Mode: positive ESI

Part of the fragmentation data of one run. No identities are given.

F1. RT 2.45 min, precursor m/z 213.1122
over 50%	133.9791, 142.9849
10 to 50%	84.9581, 106.9632, 115.9693, 124.9750, 125.9857, 143.9915, 172.9683
up to 10%	144.9830, 162.0069, 163.9632, 200.9486, 213.1127

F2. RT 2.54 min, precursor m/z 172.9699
over 50%	132.0678, 142.9858
10 to 50%	84.9594, 124.9766, 130.0101, 133.9794
up to 10%	172.9703

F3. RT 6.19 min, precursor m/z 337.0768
over 50%	337.0735
10 to 50%	294.9191
up to 10%	276.9064, 312.9283

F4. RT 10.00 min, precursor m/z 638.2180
over 50%	226.9508
10 to 50%	158.9653, 362.9243
up to 10%	90.9749, 227.9585, 430.9130, 498.8900
